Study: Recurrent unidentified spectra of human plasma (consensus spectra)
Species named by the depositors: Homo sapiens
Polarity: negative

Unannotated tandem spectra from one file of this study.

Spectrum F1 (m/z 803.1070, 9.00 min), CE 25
390.0576[1.00];391.0607[0.12];310.1007[0.03]

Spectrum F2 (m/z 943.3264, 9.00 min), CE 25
526.1418[1.00];429.1261[0.21];544.1525[0.19];185.0566[0.16];314.0988[0.16];412.0992[0.15];128.0351[0.13];527.1454[0.12];508.1316[0.11];296.0881[0.09]

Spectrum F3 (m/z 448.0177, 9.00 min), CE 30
390.0584[1.00];391.0613[0.18];310.1015[0.18];272.0535[0.05];311.1046[0.03];174.9554[0.02]

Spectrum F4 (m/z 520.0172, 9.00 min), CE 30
390.0581[1.00];440.0593[0.21];391.0611[0.18];310.1014[0.18];112.9847[0.07];441.0620[0.04];311.1048[0.03];394.0536[0.02]

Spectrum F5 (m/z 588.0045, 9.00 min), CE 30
390.0580[1.00];174.9552[0.18];440.0593[0.16];112.9847[0.13];391.0607[0.12];310.1012[0.08];248.9594[0.05];520.0150[0.04];180.9715[0.03];146.9599[0.03]

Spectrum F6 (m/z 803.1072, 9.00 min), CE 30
390.0578[1.00];310.1010[0.14];391.0609[0.12]

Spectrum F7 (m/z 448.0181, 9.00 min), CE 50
310.1018[1.00];240.0361[0.24];311.1051[0.17];79.9570[0.10];390.0588[0.05];278.1296[0.03];241.0398[0.03];257.0306[0.02]

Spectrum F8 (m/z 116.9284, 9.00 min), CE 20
116.9283[1.00];99.9256[0.11];71.0501[0.02];73.0293[0.01]

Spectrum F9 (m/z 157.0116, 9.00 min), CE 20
89.0241[1.00];99.9255[0.02]

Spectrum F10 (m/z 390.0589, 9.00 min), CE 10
390.0582[1.00]

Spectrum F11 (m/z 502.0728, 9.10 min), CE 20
390.0583[1.00];391.0613[0.16];304.9136[0.03];174.9558[0.03];502.0716[0.02]

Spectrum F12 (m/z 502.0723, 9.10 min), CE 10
502.0712[1.00];390.0578[0.68];391.0608[0.11];434.8705[0.06];242.9426[0.04];365.8869[0.02];174.9552[0.02]

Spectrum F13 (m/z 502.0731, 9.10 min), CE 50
310.1019[1.00];240.0363[0.19];311.1051[0.14];79.9576[0.09];390.0585[0.07];174.9561[0.06];146.9612[0.03];278.1296[0.02];241.0403[0.02]

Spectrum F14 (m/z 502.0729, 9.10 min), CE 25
390.0583[1.00];391.0614[0.16];304.9137[0.04];310.1016[0.03];174.9558[0.03]

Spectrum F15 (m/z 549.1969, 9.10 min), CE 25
263.1036[1.00];145.0618[0.58];264.1071[0.10];245.0931[0.03];127.0512[0.03]

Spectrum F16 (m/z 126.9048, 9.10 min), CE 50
126.9047[1.00];83.9306[0.01]

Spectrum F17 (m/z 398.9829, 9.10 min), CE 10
330.9948[1.00];263.0075[0.71];286.9687[0.23];218.9813[0.22];398.9817[0.10];331.9980[0.07];330.8380[0.07];194.9228[0.04];264.0114[0.03];352.9779[0.03]

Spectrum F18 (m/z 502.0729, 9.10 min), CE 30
390.0584[1.00];391.0614[0.17];310.1017[0.15];174.9558[0.04];304.9138[0.04]

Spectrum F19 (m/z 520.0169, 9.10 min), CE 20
390.0581[1.00];440.0593[0.23];520.0160[0.22];391.0612[0.16];248.9598[0.08];112.9848[0.07];441.0624[0.04];316.9461[0.03];180.9723[0.03];180.9116[0.03]

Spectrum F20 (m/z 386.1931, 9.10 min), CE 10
386.1924[1.00];318.8708[0.03];318.9076[0.01]

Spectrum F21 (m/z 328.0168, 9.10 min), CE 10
328.0161[1.00];202.0537[0.03];248.0591[0.02];192.9283[0.01];89.0238[0.01]

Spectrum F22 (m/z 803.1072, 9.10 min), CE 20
390.0577[1.00];391.0608[0.11];803.1062[0.03]

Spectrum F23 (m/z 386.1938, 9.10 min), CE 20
386.1930[1.00];318.8705[0.02];274.8805[0.02];258.1456[0.02];368.1826[0.01];188.9126[0.01];182.8971[0.01]

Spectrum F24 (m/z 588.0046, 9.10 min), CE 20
390.0580[1.00];520.0159[0.58];174.9552[0.30];391.0614[0.15];248.9594[0.12];521.0184[0.10];112.9846[0.10];316.9466[0.09];440.0587[0.07];180.9715[0.04]

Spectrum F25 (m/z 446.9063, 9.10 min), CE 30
174.9563[1.00];390.0585[0.14];242.9438[0.12];310.8705[0.05];175.9593[0.04];310.1014[0.03];146.9608[0.03];208.9534[0.02];180.9178[0.02];379.0628[0.02]

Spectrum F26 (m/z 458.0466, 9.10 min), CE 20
390.0584[1.00];391.0613[0.16]

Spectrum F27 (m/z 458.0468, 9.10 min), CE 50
310.1018[1.00];240.0362[0.33];311.1051[0.15];79.9575[0.10];278.1298[0.04];241.0404[0.04];390.0587[0.03];265.0441[0.03];266.0519[0.03];225.0254[0.03]

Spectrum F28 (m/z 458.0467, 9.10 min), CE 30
390.0584[1.00];310.1017[0.28];391.0614[0.16];311.1049[0.04];174.9559[0.03];79.9574[0.03]

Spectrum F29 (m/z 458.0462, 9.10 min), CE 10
390.0579[1.00];458.0451[0.34];391.0609[0.17]

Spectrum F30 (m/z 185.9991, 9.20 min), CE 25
79.9571[1.00]

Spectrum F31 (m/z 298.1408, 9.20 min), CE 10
298.1402[1.00];223.1084[0.03];254.1506[0.02]

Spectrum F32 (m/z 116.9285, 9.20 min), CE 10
116.9284[1.00];71.0503[0.04];74.0244[0.01];99.9254[0.01]

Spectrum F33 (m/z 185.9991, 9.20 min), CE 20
79.9571[1.00]

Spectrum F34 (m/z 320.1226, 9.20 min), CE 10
320.1221[1.00];174.9557[0.07];276.8960[0.02]

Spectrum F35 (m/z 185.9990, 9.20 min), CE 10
79.9570[1.00];185.9987[0.23]

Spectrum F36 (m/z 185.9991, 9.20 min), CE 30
79.9571[1.00]

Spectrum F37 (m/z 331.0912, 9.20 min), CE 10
263.1033[1.00];331.0907[0.31];264.1069[0.11];145.0615[0.03]

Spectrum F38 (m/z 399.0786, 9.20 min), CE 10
331.0907[1.00];399.0780[0.38];263.1033[0.34];332.0941[0.12];285.0853[0.11];352.9989[0.08];353.0730[0.08];264.1068[0.03]

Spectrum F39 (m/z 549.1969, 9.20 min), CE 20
263.1036[1.00];145.0618[0.16];264.1071[0.09];549.1962[0.08]

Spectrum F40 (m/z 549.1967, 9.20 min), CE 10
549.1957[1.00];263.1033[0.29];264.1069[0.02]

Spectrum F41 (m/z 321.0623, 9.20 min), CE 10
321.0619[1.00];263.1033[0.47];264.1068[0.05];174.9557[0.04];145.0614[0.02];276.8956[0.01]

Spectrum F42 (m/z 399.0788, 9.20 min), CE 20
263.1035[1.00];331.0911[0.22];285.0854[0.15];264.1070[0.11];145.0616[0.10];353.0734[0.07];307.0677[0.06];352.9994[0.04];112.9854[0.04];332.0947[0.03]

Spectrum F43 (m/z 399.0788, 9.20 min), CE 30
145.0618[1.00];263.1036[0.98];307.0679[0.14];264.1071[0.10];285.0856[0.10];193.0229[0.07];167.0436[0.05];127.0511[0.05];112.9855[0.05];217.9311[0.04]

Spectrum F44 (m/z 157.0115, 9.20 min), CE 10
89.0240[1.00];157.0113[0.12]

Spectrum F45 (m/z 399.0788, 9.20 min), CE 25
263.1036[1.00];145.0617[0.33];264.1071[0.11];285.0854[0.10];307.0678[0.09];193.0229[0.04];331.0917[0.04];112.9855[0.04];353.0733[0.03];263.0084[0.02]

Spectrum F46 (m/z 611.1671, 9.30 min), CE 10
611.1660[1.00];565.1607[0.18];263.1031[0.05];346.0252[0.04];323.0584[0.03];566.1635[0.02];324.0618[0.02];347.0276[0.02];264.1059[0.01];347.0545[0.01]

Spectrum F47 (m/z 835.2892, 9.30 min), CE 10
549.1953[1.00];263.1029[0.80];835.2875[0.26];550.1985[0.14];264.1061[0.04];571.1778[0.02]

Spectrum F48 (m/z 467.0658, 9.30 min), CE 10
331.0902[1.00];399.0779[0.17];332.0935[0.12];263.1028[0.11];421.0598[0.09];112.9849[0.06];330.9954[0.05];420.9987[0.03];467.0641[0.03];352.9986[0.03]

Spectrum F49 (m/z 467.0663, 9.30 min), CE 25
263.1036[1.00];331.0914[0.15];145.0618[0.12];264.1072[0.11];431.1680[0.08];263.0085[0.06];112.9856[0.06];353.0738[0.05];421.0023[0.05];218.9820[0.04]

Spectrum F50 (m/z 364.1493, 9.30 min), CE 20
320.1224[1.00];364.1485[0.34];321.1258[0.10];227.9967[0.03];302.1119[0.03];174.9556[0.03];276.1324[0.02]

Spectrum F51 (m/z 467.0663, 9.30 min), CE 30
263.1038[1.00];145.0620[0.41];264.1074[0.11];263.0088[0.09];431.1680[0.07];112.9859[0.06];218.9823[0.05];331.0924[0.04];285.0858[0.04];353.0741[0.03]

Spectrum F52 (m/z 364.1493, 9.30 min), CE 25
320.1223[1.00];276.1326[0.10];321.1257[0.09];364.1484[0.08];302.1118[0.05];227.9965[0.03]

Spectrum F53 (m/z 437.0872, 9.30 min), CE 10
437.0857[1.00];391.0812[0.43];347.0550[0.10];392.0845[0.06];233.9459[0.03];263.1025[0.03];369.9206[0.02];92.9272[0.02];300.9006[0.02];368.8867[0.02]

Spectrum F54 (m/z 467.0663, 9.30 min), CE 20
263.1037[1.00];331.0911[0.52];264.1072[0.11];353.0733[0.08];112.9857[0.07];431.1675[0.07];421.0026[0.07];332.0946[0.06];263.0086[0.06];352.9995[0.05]

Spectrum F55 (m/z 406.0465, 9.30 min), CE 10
406.0459[1.00];318.0301[0.51];360.0250[0.07];319.0333[0.06];362.0562[0.06];361.0312[0.03];337.0265[0.02];263.1030[0.02];387.9679[0.01];359.0280[0.01]

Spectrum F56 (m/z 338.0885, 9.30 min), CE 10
338.0879[1.00];193.0354[0.07];190.9275[0.02];310.9168[0.02]

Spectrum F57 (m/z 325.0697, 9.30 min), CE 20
151.0397[1.00];214.0540[0.26];172.9765[0.14];152.0537[0.10];173.0216[0.10];107.0499[0.09];279.0185[0.09];325.0694[0.08];152.9954[0.07];190.9869[0.07]

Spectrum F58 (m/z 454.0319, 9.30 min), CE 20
318.0306[1.00];362.0204[0.83];274.0408[0.18];319.0344[0.18];363.0238[0.14];263.1034[0.03];339.0239[0.03];387.0102[0.02];407.0519[0.02];226.9759[0.02]

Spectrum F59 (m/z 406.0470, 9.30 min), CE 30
318.0306[1.00];199.9651[0.99];200.9731[0.95];198.9812[0.75];182.9624[0.33];262.0045[0.21];273.0331[0.19];145.0618[0.16];159.8938[0.15];271.9864[0.13]

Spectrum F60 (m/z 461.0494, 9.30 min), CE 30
347.0559[1.00];329.0453[0.16];348.0591[0.13];229.0141[0.10];174.9559[0.09];211.9875[0.03];116.9283[0.02];146.9610[0.02]

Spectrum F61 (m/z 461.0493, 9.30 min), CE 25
347.0558[1.00];348.0592[0.13];174.9560[0.07];393.0612[0.04];329.0452[0.04];229.0140[0.03]

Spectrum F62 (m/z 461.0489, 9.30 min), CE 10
415.0427[1.00];393.0608[0.63];461.0475[0.25];416.0459[0.14];394.0640[0.09];347.0554[0.07];174.9554[0.07];116.9277[0.03]

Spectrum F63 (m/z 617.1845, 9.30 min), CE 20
263.1035[1.00];549.1961[0.27];331.0909[0.20];352.9992[0.12];353.0731[0.12];145.0617[0.07];264.1070[0.07];307.0678[0.06];550.1992[0.04];308.0018[0.04]

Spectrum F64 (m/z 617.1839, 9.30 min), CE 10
263.1030[1.00];549.1955[0.99];331.0903[0.79];617.1826[0.45];352.9977[0.35];351.9909[0.27];353.0725[0.19];550.1987[0.14];353.9866[0.14];264.1064[0.06]

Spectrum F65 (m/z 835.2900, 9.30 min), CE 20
263.1037[1.00];549.1962[0.44];145.0619[0.09];550.1993[0.06];264.1072[0.06];307.0678[0.04]

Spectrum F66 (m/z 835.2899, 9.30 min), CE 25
263.1038[1.00];145.0620[0.21];549.1962[0.10];264.1073[0.07];307.0682[0.03]

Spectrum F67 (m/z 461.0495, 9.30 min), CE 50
211.9876[1.00];229.0142[0.50];329.0454[0.47];276.0189[0.32];146.9611[0.21];183.9928[0.21];211.0036[0.14];226.9986[0.12];208.9880[0.11];145.0618[0.10]

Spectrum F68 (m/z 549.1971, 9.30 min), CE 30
145.0619[1.00];263.1039[0.68];264.1073[0.06];127.0514[0.05];146.0651[0.03];245.0934[0.03]

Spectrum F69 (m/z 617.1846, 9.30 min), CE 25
263.1037[1.00];145.0619[0.17];264.1072[0.07];307.0679[0.07];549.1962[0.06];352.9995[0.06];353.0733[0.06];331.0912[0.05];308.0020[0.03]

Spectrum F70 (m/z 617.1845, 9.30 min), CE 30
263.1037[1.00];145.0619[0.46];307.0680[0.10];264.1073[0.07];352.9997[0.04];353.0734[0.03];308.0020[0.03];217.9314[0.02];245.0932[0.02];127.0514[0.02]

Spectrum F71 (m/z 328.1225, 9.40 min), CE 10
328.1219[1.00];327.2153[0.01];328.0163[0.01];327.0698[0.01]

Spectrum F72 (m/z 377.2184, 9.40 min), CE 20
377.2176[1.00];359.2073[0.03];178.9936[0.03];240.9638[0.03];240.9273[0.03];104.9532[0.03];241.8821[0.02];178.9196[0.02];231.9671[0.02];174.9552[0.02]

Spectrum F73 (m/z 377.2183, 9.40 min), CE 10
377.2176[1.00];308.9502[0.03];178.9937[0.02];240.9278[0.02];308.8781[0.02];104.9529[0.01];309.8694[0.01];308.9121[0.01];231.9667[0.01];157.0106[0.01]

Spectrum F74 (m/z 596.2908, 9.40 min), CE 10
528.3026[1.00];529.3058[0.20];596.2891[0.10];550.2838[0.06]

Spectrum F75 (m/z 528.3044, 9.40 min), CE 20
528.3034[1.00];362.2100[0.01];324.8837[0.01];301.1221[0.01];230.7977[0.01];192.0393[0.01];236.1142[0.01];322.0322[0.01]

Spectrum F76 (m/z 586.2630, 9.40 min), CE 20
528.3037[1.00];529.3066[0.21];586.2644[0.12];550.2857[0.04];304.9137[0.03]

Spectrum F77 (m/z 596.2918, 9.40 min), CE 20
528.3037[1.00];529.3068[0.22];550.2858[0.06]

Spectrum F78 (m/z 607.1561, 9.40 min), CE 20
321.0623[1.00];263.1038[0.46];322.0655[0.07];145.0619[0.04];549.1960[0.03];264.1073[0.03]

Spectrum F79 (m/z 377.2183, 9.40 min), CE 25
377.2176[1.00];359.2072[0.09];104.9532[0.03];178.9935[0.03];240.9271[0.02];178.9199[0.02];174.9554[0.02];241.8820[0.02];240.9635[0.02];360.2102[0.01]

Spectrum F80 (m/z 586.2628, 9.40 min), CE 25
528.3035[1.00];529.3066[0.20];304.9139[0.04];550.2849[0.03]

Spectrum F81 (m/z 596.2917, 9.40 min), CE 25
528.3037[1.00];529.3070[0.20];550.2857[0.05]

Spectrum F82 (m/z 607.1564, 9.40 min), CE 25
321.0625[1.00];263.1039[0.92];145.0623[0.16];264.1073[0.07];322.0658[0.06];277.0299[0.03];272.0088[0.03];446.9799[0.03];339.9959[0.02];227.9828[0.02]

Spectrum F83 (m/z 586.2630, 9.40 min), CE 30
528.3036[1.00];529.3067[0.19];550.2849[0.03];304.9144[0.03];174.9563[0.02]

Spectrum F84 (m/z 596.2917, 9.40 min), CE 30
528.3037[1.00];529.3068[0.21];550.2858[0.04];255.1108[0.03]

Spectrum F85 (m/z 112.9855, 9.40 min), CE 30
68.9955[1.00]

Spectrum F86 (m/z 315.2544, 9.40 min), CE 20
315.2537[1.00];271.9081[0.02];165.0190[0.02];219.8452[0.01]

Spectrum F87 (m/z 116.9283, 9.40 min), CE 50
99.9255[1.00];116.9283[0.03]

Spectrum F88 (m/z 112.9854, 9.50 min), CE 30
68.9955[1.00]

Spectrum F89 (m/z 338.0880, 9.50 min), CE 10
338.0873[1.00];193.0347[0.07];201.0373[0.04];291.8826[0.03];310.9160[0.03];292.9052[0.03];294.8657[0.02];202.0404[0.01];269.8682[0.01];269.9051[0.01]

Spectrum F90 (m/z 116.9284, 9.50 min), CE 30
116.9283[1.00];99.9256[0.87];71.0500[0.02];100.9258[0.02]

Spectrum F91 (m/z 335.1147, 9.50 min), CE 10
335.1142[1.00];277.1557[0.12];244.9289[0.05];200.9651[0.03];198.9361[0.01];229.2359[0.01];289.8854[0.01];278.1582[0.01]

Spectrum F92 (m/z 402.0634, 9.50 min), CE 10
402.0624[1.00];165.0188[0.53];187.0007[0.11];166.0222[0.03];121.0292[0.02]

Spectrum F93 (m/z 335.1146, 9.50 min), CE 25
277.1557[1.00];278.1590[0.16];129.1035[0.09];335.1141[0.04];244.9287[0.04];164.0714[0.04];110.9698[0.04];147.0450[0.04];144.9590[0.03];233.1662[0.02]

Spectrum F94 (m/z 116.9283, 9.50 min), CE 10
116.9282[1.00];99.9255[0.01];71.0498[0.01]

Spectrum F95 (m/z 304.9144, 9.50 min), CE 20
174.9562[1.00];146.9613[0.10];175.9594[0.03];304.9138[0.02]

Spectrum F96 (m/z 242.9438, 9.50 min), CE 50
118.9663[1.00];146.9612[0.53];83.9308[0.05];90.9711[0.04];99.9255[0.03]

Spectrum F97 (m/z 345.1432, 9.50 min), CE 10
345.1426[1.00];277.1553[0.90];278.1588[0.12];276.9402[0.04];208.9530[0.04]

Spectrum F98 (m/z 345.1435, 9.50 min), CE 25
277.1556[1.00];278.1591[0.13];129.1034[0.10];208.9533[0.05];147.0452[0.04];164.0717[0.03];233.1657[0.02]

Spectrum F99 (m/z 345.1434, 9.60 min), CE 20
277.1555[1.00];278.1590[0.13];208.9533[0.05]

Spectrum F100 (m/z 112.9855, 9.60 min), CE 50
68.9956[1.00]
